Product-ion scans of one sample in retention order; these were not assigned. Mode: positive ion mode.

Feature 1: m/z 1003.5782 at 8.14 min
strong (>30%): 451.322 547.299 937.557 970.555 971.581 972.574 1003.577
medium (5-30%): 259.167 489.208 516.261 577.375 675.358 694.356 938.579

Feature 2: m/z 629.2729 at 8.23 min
strong (>30%): 629.270
medium (5-30%): 182.082 209.145 224.064 284.145 298.157 326.158 456.291 460.265 463.319 570.376 572.383 572.420 627.430

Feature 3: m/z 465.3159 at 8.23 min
strong (>30%): 353.190 465.312
medium (5-30%): 119.053 139.035 141.057 163.090 172.048 184.890 274.979 325.179 405.294 405.338 429.329 463.296

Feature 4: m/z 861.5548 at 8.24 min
strong (>30%): 415.172 471.235 527.307 528.302 563.228
medium (5-30%): 107.053 277.209 349.228 416.178 525.316 601.547 675.359 731.428 760.492

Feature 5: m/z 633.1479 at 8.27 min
strong (>30%): 266.139 633.153
medium (5-30%): 145.061 225.044 248.125 287.005 293.173 294.176 356.073 357.065 477.318 570.371 630.492 631.413

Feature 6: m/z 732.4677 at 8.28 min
strong (>30%): 732.466
medium (5-30%): 173.060 184.074 260.163 288.155 306.170 384.203 560.315 573.475 589.503 589.550 672.442
weak (<5%): 574.488 620.342

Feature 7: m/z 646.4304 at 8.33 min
strong (>30%): 644.416 646.424
medium (5-30%): 127.117 153.001 205.083 223.103 234.150 235.148 260.126 262.143 280.148 281.159 474.295 586.405

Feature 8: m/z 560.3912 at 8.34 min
strong (>30%): 236.125 448.266 560.386
medium (5-30%): 107.086 110.065 177.095 193.117 225.104 226.142 276.119 336.139 388.238 446.239 558.382

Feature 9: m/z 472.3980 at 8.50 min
strong (>30%): 106.048
medium (5-30%): 132.105 149.094 157.103 161.084 163.148 171.013 189.020 225.099 285.801 305.136 361.188 362.228 439.361

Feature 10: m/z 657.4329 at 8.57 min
strong (>30%): 657.433
medium (5-30%): 145.117 274.143 377.113 381.130 607.291
weak (<5%): 99.049 326.118 329.075 331.086 358.295 445.289 486.263 559.988

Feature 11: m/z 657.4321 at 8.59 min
strong (>30%): 657.440
medium (5-30%): 123.114 185.048 233.177 239.090 255.180 274.142 285.115 286.108 331.094 397.156 404.305 536.763 655.448

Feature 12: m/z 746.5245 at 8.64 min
strong (>30%): 184.074 573.493 575.513
medium (5-30%): 157.120 175.141 233.174 265.106 563.371 574.492 602.525 603.540 604.538 679.464 685.473

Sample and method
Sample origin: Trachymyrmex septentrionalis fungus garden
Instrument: maXis
Study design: Fungus garden extracts from Trachymyrmex septentrionalis ant colonies were profiled by LC-MS/MS to test an ion identity networking workflow. The design is observational across colonies, with methanol blanks and a standard mix.
Preparation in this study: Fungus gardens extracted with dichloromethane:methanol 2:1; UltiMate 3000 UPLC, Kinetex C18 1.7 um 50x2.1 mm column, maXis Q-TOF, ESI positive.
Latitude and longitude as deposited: 39.71 N, 74.56 W
Method: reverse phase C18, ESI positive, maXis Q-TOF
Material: fungus garden
Extract: dichloromethane-methanol 2:1
Study: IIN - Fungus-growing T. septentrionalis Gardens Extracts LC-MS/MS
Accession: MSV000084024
